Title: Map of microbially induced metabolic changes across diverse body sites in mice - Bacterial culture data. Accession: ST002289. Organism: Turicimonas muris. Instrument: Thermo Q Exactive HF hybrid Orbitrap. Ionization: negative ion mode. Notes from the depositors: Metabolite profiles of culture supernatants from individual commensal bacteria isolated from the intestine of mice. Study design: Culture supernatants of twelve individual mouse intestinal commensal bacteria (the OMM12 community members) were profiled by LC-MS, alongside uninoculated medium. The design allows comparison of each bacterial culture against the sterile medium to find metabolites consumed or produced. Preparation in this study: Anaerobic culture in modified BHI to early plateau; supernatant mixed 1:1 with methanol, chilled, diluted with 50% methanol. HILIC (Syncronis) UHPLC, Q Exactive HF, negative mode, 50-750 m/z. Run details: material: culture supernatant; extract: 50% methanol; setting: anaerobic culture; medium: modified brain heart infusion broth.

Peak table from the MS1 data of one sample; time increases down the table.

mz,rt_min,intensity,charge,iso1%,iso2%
93.009,3.83,6.1e4,-,-,-
215.103,3.83,2.3e4,-,-,-
218.818,3.84,1.3e4,-,-,-
245.815,3.84,1.1e4,-,-,-
224.807,3.84,8.1e3,-,-,-
309.173,3.85,1.9e4,-,-,-
148.007,3.85,1.3e4,-,-,-
270.941,3.86,3.2e4,-,-,-
249.807,3.86,2.9e4,-,-,-
230.066,3.86,1.5e4,-,-,-
224.936,3.86,1.0e4,-,-,-
159.077,3.88,5.2e4,-,-,-
297.934,3.88,1.0e4,-,-,-
321.209,3.88,8.8e3,-,-,-
242.825,3.88,7.8e3,-,-,-
290.862,3.89,5.0e4,-,-,-
245.816,3.89,3.5e4,-,-,-
208.851,3.89,1.4e4,-,-,-
229.047,3.89,1.3e4,-,-,-
353.199,3.89,9.9e3,-,-,-
193.071,3.89,9.0e3,-,-,-
292.923,3.89,8.9e3,-,-,-
292.859,3.90,1.4e4,-,-,-
155.906,3.91,6.3e4,-,-,-
183.847,3.91,5.1e4,-,-,-
239.827,3.91,2.8e4,-,-,-
325.118,3.91,1.5e4,-,-,-
156.066,3.91,1.3e4,-,-,-
299.033,3.91,8.6e3,-,-,-
262.833,3.93,6.2e4,-,-,-
200.880,3.93,5.9e4,-,-,-
293.178,3.93,4.5e4,1,14,-
142.913,3.93,4.3e4,-,-,-
274.857,3.93,3.8e4,-,-,-
256.093,3.93,3.7e4,1,12,-
313.868,3.93,3.7e4,-,-,-
268.821,3.93,3.5e4,-,-,-
185.844,3.93,3.2e4,-,-,-
197.886,3.93,2.9e4,-,-,-
182.873,3.93,2.4e4,-,-,-
97.968,3.93,2.1e4,-,-,-
343.081,3.93,1.8e4,-,-,-
218.854,3.93,1.4e4,-,-,-
291.826,3.93,1.2e4,-,-,-
265.828,3.93,1.1e4,-,-,-
183.885,3.93,1.1e4,-,-,-
288.832,3.93,1.0e4,-,-,-
198.926,3.93,1.0e4,-,-,-
225.887,3.93,9.6e3,-,-,-
333.758,3.93,8.5e3,-,-,-
265.825,3.93,8.4e3,-,-,-
179.879,3.93,8.1e3,-,-,-
187.903,3.93,8.0e3,-,-,-
271.901,3.93,7.9e3,-,-,-
286.092,3.93,7.7e3,-,-,-
285.839,3.94,6.1e4,-,-,-
203.905,3.94,4.0e4,-,-,-
208.851,3.94,2.7e4,-,-,-
288.834,3.94,2.5e4,-,-,-
202.898,3.94,1.9e4,-,-,-
215.875,3.94,1.9e4,-,-,-
265.830,3.94,1.5e4,-,-,-
159.915,3.94,1.3e4,-,-,-
231.855,3.94,1.2e4,-,-,-
196.097,3.94,1.2e4,-,-,-
125.963,3.94,1.0e4,-,-,-
216.882,3.94,1.0e4,-,-,-
115.934,3.94,9.9e3,-,-,-
356.764,3.94,9.2e3,-,-,-
123.911,3.94,9.2e3,-,-,-
244.908,3.94,9.0e3,-,-,-
144.959,3.94,8.3e3,-,-,-
138.940,3.94,8.0e3,-,-,-
58.975,3.94,7.9e3,-,-,-
251.851,3.95,1.9e4,-,-,-
121.913,3.95,1.9e4,-,-,-
276.053,3.96,2.1e4,-,-,-
214.934,3.96,1.2e4,-,-,-
301.833,3.96,1.1e4,-,-,-
222.810,3.98,7.8e4,-,-,-
192.033,3.98,5.5e4,-,-,-
113.035,3.98,3.4e4,-,-,-
184.072,3.98,3.2e4,-,-,-
246.076,3.98,2.5e4,-,-,-
216.087,3.98,2.0e4,-,-,-
157.870,3.98,1.9e4,-,-,-
143.046,3.98,1.7e4,-,-,-
93.009,3.98,1.5e4,-,-,-
286.068,3.98,1.1e4,-,-,-
228.845,3.98,1.0e4,-,-,-
187.072,3.99,4.0e4,-,-,-
160.841,3.99,2.6e4,-,-,-
115.944,3.99,9.0e3,-,-,-
136.862,3.99,8.4e3,-,-,-
108.935,4.00,2.4e4,-,-,-
238.032,4.00,1.2e4,-,-,-
146.045,4.01,2.7e4,-,-,-
292.081,4.01,1.4e4,-,-,-
93.009,4.01,1.3e4,-,-,-
89.008,4.01,1.2e4,-,-,-
477.102,4.01,1.1e4,-,-,-
184.061,4.01,1.1e4,-,-,-
285.063,4.01,8.2e3,-,-,-
245.946,4.01,7.9e3,-,-,-
295.092,4.03,6.7e4,1,13,-
193.815,4.03,3.1e4,-,-,-
230.048,4.03,1.7e4,-,-,-
257.818,4.03,1.7e4,-,-,-
248.843,4.03,1.3e4,-,-,-
247.108,4.03,1.0e4,-,-,-
352.150,4.03,8.4e3,-,-,-
238.952,4.03,8.2e3,-,-,-
102.056,4.03,7.9e3,-,-,-
201.801,4.04,5.9e4,-,-,-
244.849,4.04,5.0e4,-,-,-
246.846,4.04,4.8e4,-,-,-
153.868,4.04,2.3e4,-,-,-
255.821,4.04,2.0e4,-,-,-
380.712,4.04,1.5e4,-,-,-
155.865,4.04,1.4e4,-,-,-
89.040,4.04,1.3e4,-,-,-
202.907,4.04,1.1e4,-,-,-
310.095,4.04,9.6e3,-,-,-
157.967,4.04,9.1e3,-,-,-
213.888,4.04,8.9e3,-,-,-
175.957,4.04,8.6e3,-,-,-
145.061,4.04,8.2e3,-,-,-
284.957,4.04,7.9e3,-,-,-
249.087,4.05,7.8e4,1,14,-
312.191,4.05,3.3e4,1,17,-
257.113,4.05,1.9e4,-,-,-
287.745,4.05,1.2e4,-,-,-
289.742,4.05,1.1e4,-,-,-
157.872,4.06,4.3e4,-,-,-
114.934,4.06,4.0e4,-,-,-
269.853,4.06,3.1e4,-,-,-
387.164,4.06,3.1e4,1,20,-
183.040,4.06,2.2e4,-,-,-
219.076,4.06,1.7e4,-,-,-
299.918,4.06,1.4e4,-,-,-
275.064,4.06,1.1e4,-,-,-
320.124,4.06,9.1e3,-,-,-
115.897,4.06,8.8e3,-,-,-
201.037,4.06,8.6e3,-,-,-
227.103,4.08,6.8e4,1,11,-
249.807,4.08,5.4e4,-,-,-
244.081,4.08,4.6e4,-,-,-
267.856,4.08,4.3e4,-,-,-
146.982,4.08,1.4e4,-,-,-
107.025,4.09,2.9e4,-,-,-
162.838,4.09,2.7e4,-,-,-
242.854,4.09,1.7e4,-,-,-
110.933,4.09,1.0e4,-,-,-
180.972,4.09,9.3e3,-,-,-
321.063,4.10,2.4e4,-,-,-
121.971,4.10,8.5e3,-,-,-
188.056,4.11,3.3e4,-,-,-
201.087,4.11,1.5e4,-,-,-
121.051,4.11,1.3e4,-,-,-
280.824,4.11,8.4e3,-,-,-
185.844,4.13,2.1e4,-,-,-
170.045,4.13,2.0e4,-,-,-
260.933,4.13,1.1e4,-,-,-
439.218,4.13,8.0e3,-,-,-
182.990,4.14,5.8e4,-,-,-
212.038,4.14,3.7e4,-,-,-
245.817,4.14,2.6e4,-,-,-
239.827,4.14,1.8e4,-,-,-
136.985,4.14,1.7e4,-,-,-
309.173,4.14,1.3e4,-,-,-
198.022,4.14,1.3e4,-,-,-
168.066,4.14,1.1e4,-,-,-
218.854,4.14,9.7e3,-,-,-
309.069,4.14,9.0e3,-,-,-
333.758,4.14,8.2e3,-,-,-
200.019,4.14,8.0e3,-,-,-
356.764,4.14,7.7e3,-,-,-
222.076,4.15,2.5e4,-,-,-
100.952,4.15,1.2e4,-,-,-
172.961,4.15,1.0e4,-,-,-
214.928,4.15,1.0e4,-,-,-
226.829,4.16,5.1e4,-,-,-
183.847,4.16,3.3e4,-,-,-
311.097,4.16,2.7e4,-,-,-
293.178,4.16,2.6e4,-,-,-
213.087,4.16,2.1e4,-,-,-
197.092,4.16,1.8e4,-,-,-
265.832,4.16,1.6e4,-,-,-
421.144,4.16,1.6e4,-,-,-
202.898,4.16,1.6e4,-,-,-
236.894,4.16,9.0e3,-,-,-
299.113,4.17,1.9e4,-,-,-
121.913,4.17,1.8e4,-,-,-
258.923,4.17,9.8e3,-,-,-
353.199,4.17,8.1e3,-,-,-
201.879,4.17,8.0e3,-,-,-
345.119,4.17,8.0e3,-,-,-
215.103,4.17,7.8e3,-,-,-
100.914,4.19,1.3e4,-,-,-
265.147,4.21,5.8e4,1,11,-
132.900,4.21,5.2e4,-,-,-
148.043,4.21,4.1e4,-,-,-
391.134,4.21,3.8e4,-,-,-
137.891,4.21,3.6e4,-,-,-
255.071,4.21,3.5e4,-,-,-
314.113,4.21,2.4e4,-,-,-
328.186,4.21,2.0e4,-,-,-
301.833,4.21,2.0e4,-,-,-
288.833,4.21,1.1e4,-,-,-
207.038,4.21,1.1e4,-,-,-
279.058,4.21,9.2e3,-,-,-
224.998,4.21,8.0e3,-,-,-
155.906,4.22,6.0e4,-,-,-
191.049,4.22,4.8e4,-,-,-
253.043,4.22,3.9e4,-,-,-
241.860,4.22,3.4e4,-,-,-
200.880,4.22,3.4e4,-,-,-
339.896,4.22,3.3e4,-,-,-
251.851,4.22,3.3e4,-,-,-
388.186,4.22,3.1e4,1,24,35
179.099,4.22,2.6e4,-,-,-
144.038,4.22,2.5e4,-,-,-
248.858,4.22,1.8e4,-,-,-
412.171,4.22,1.8e4,-,-,-
197.886,4.22,1.8e4,-,-,-
179.879,4.22,1.6e4,-,-,-
214.934,4.22,1.6e4,-,-,-
216.882,4.22,1.5e4,-,-,-
91.028,4.22,1.3e4,-,-,-
315.864,4.22,1.3e4,-,-,-
265.828,4.22,1.2e4,-,-,-
171.885,4.22,1.1e4,-,-,-
201.926,4.22,9.8e3,-,-,-
267.943,4.22,9.6e3,-,-,-
244.908,4.22,9.6e3,-,-,-
231.855,4.22,9.2e3,-,-,-
181.877,4.22,9.0e3,-,-,-
58.974,4.22,8.9e3,-,-,-
243.014,4.22,8.1e3,-,-,-
292.054,4.22,7.9e3,-,-,-
171.830,4.22,7.7e3,-,-,-
305.916,4.23,2.8e4,-,-,-
89.040,4.23,1.8e4,-,-,-
141.066,4.23,1.7e4,-,-,-
259.900,4.23,1.7e4,-,-,-
392.981,4.23,1.6e4,-,-,-
371.111,4.23,1.5e4,-,-,-
183.885,4.23,1.2e4,-,-,-
291.097,4.23,1.1e4,-,-,-
72.017,4.23,1.1e4,-,-,-
187.903,4.23,1.1e4,-,-,-
100.952,4.23,1.1e4,-,-,-
125.963,4.23,1.0e4,-,-,-
276.853,4.23,9.5e3,-,-,-
93.009,4.23,9.4e3,-,-,-
271.901,4.23,8.3e3,-,-,-
164.973,4.23,8.3e3,-,-,-
341.964,4.23,7.7e3,-,-,-
206.854,4.24,6.6e4,-,-,-
274.857,4.24,6.4e4,-,-,-
229.860,4.24,6.0e4,-,-,-
203.905,4.24,4.9e4,-,-,-
285.839,4.24,3.9e4,-,-,-
268.821,4.24,2.6e4,-,-,-
293.048,4.24,2.3e4,-,-,-
343.081,4.24,2.2e4,-,-,-
292.859,4.24,2.0e4,-,-,-
288.834,4.24,1.7e4,-,-,-
159.915,4.24,1.6e4,-,-,-
238.020,4.24,1.3e4,-,-,-
228.883,4.24,1.2e4,-,-,-
194.988,4.24,1.1e4,-,-,-
115.934,4.24,9.4e3,-,-,-
245.815,4.24,9.1e3,-,-,-
171.831,4.24,8.5e3,-,-,-
138.940,4.24,7.7e3,-,-,-
305.086,4.25,5.8e4,-,-,-
303.919,4.25,4.5e4,-,-,-
238.038,4.25,4.2e4,-,-,-
182.873,4.25,4.0e4,-,-,-
262.833,4.25,3.9e4,-,-,-
125.024,4.25,2.9e4,-,-,-
273.977,4.25,2.9e4,-,-,-
151.060,4.25,2.6e4,-,-,-
84.951,4.25,2.4e4,-,-,-
349.932,4.25,2.3e4,-,-,-
95.013,4.25,2.2e4,-,-,-
324.839,4.25,2.2e4,-,-,-
208.060,4.25,1.9e4,-,-,-
366.122,4.25,1.9e4,-,-,-
197.066,4.25,1.7e4,-,-,-
208.851,4.25,1.7e4,-,-,-
97.968,4.25,1.4e4,-,-,-
284.980,4.25,1.3e4,-,-,-
74.962,4.25,1.3e4,-,-,-
301.103,4.25,1.3e4,-,-,-
263.016,4.25,1.2e4,-,-,-
225.852,4.25,1.1e4,-,-,-
267.893,4.25,1.1e4,-,-,-
385.908,4.25,1.1e4,-,-,-
97.029,4.25,1.0e4,-,-,-
193.876,4.25,1.0e4,-,-,-
198.926,4.25,9.4e3,-,-,-
253.848,4.25,9.1e3,-,-,-
138.889,4.25,8.9e3,-,-,-
378.160,4.25,8.2e3,-,-,-
343.060,4.25,8.0e3,-,-,-
411.223,4.25,7.8e3,-,-,-
158.908,4.25,7.6e3,-,-,-
90.027,4.26,7.7e4,-,-,-
290.862,4.26,6.5e4,-,-,-
85.029,4.26,5.8e4,-,-,-
341.893,4.26,3.8e4,-,-,-
319.983,4.26,3.4e4,-,-,-
376.163,4.26,2.5e4,-,-,-
341.063,4.26,2.4e4,-,-,-
167.836,4.26,2.4e4,-,-,-
326.926,4.26,2.1e4,-,-,-
390.102,4.26,2.1e4,-,-,-
134.896,4.26,1.9e4,-,-,-
311.108,4.26,1.5e4,-,-,-
343.890,4.26,1.4e4,-,-,-
287.087,4.26,1.2e4,-,-,-
169.834,4.26,1.1e4,-,-,-
94.925,4.26,9.5e3,-,-,-
399.169,4.26,8.1e3,-,-,-
88.040,4.27,3.4e4,-,-,-
89.040,4.27,1.5e4,-,-,-
213.123,4.27,1.3e4,-,-,-
247.042,4.27,7.9e3,-,-,-
308.097,4.28,2.4e4,-,-,-
169.833,4.28,2.1e4,-,-,-
89.008,4.28,1.8e4,-,-,-
131.046,4.28,1.8e4,-,-,-
173.895,4.28,1.0e4,-,-,-
307.970,4.28,9.7e3,-,-,-
282.082,4.28,9.2e3,-,-,-
412.029,4.28,9.1e3,-,-,-
239.996,4.28,8.4e3,-,-,-
73.029,4.28,8.4e3,-,-,-
225.913,4.29,5.6e4,-,-,-
102.956,4.29,4.6e4,-,-,-
157.871,4.29,4.4e4,-,-,-
85.999,4.29,2.8e4,-,-,-
334.998,4.29,2.3e4,-,-,-
96.960,4.29,2.1e4,-,-,-
424.030,4.29,1.8e4,-,-,-
139.039,4.29,1.2e4,-,-,-
362.902,4.29,1.0e4,-,-,-
212.055,4.29,8.9e3,-,-,-
183.029,4.29,8.4e3,-,-,-
83.013,4.29,7.7e3,-,-,-
229.951,4.31,5.6e4,-,-,-
244.967,4.31,4.0e4,1,14,-
168.989,4.31,3.3e4,-,-,-
212.978,4.31,2.4e4,-,-,-
126.952,4.31,2.4e4,-,-,-
172.946,4.31,1.6e4,-,-,-
92.928,4.31,1.3e4,-,-,-
279.980,4.31,1.3e4,-,-,-
124.954,4.31,1.1e4,-,-,-
233.935,4.31,9.4e3,-,-,-
151.947,4.31,9.1e3,-,-,-
451.078,4.31,7.8e3,-,-,-
367.103,4.32,5.6e4,1,15,-
461.107,4.32,2.8e4,-,-,-
145.931,4.32,2.0e4,-,-,-
155.951,4.32,2.0e4,-,-,-
202.071,4.32,1.7e4,-,-,-
241.972,4.32,1.7e4,-,-,-
161.997,4.32,1.6e4,-,-,-
277.972,4.32,1.4e4,-,-,-
332.004,4.32,1.1e4,-,-,-
228.980,4.32,9.6e3,-,-,-
98.949,4.32,9.3e3,-,-,-
198.087,4.33,3.0e4,-,-,-
151.996,4.33,2.5e4,-,-,-
144.959,4.33,2.3e4,-,-,-
179.100,4.33,1.9e4,-,-,-
214.071,4.33,1.9e4,-,-,-
89.040,4.33,1.7e4,-,-,-
159.869,4.33,1.5e4,-,-,-
425.202,4.33,1.3e4,-,-,-
157.930,4.33,1.2e4,-,-,-
173.962,4.33,1.1e4,-,-,-
274.985,4.33,1.1e4,-,-,-
283.128,4.33,9.5e3,-,-,-
197.042,4.34,3.9e4,-,-,-
157.870,4.34,3.5e4,-,-,-
249.807,4.34,3.3e4,-,-,-
277.072,4.34,2.6e4,-,-,-
184.934,4.34,2.5e4,-,-,-
394.000,4.34,1.9e4,-,-,-
366.107,4.34,1.4e4,-,-,-
79.957,4.34,1.3e4,-,-,-
212.936,4.34,1.0e4,-,-,-
421.031,4.34,1.0e4,-,-,-
356.119,4.35,6.8e4,1,13,-
313.091,4.35,3.6e4,-,-,-
121.971,4.35,3.2e4,-,-,-
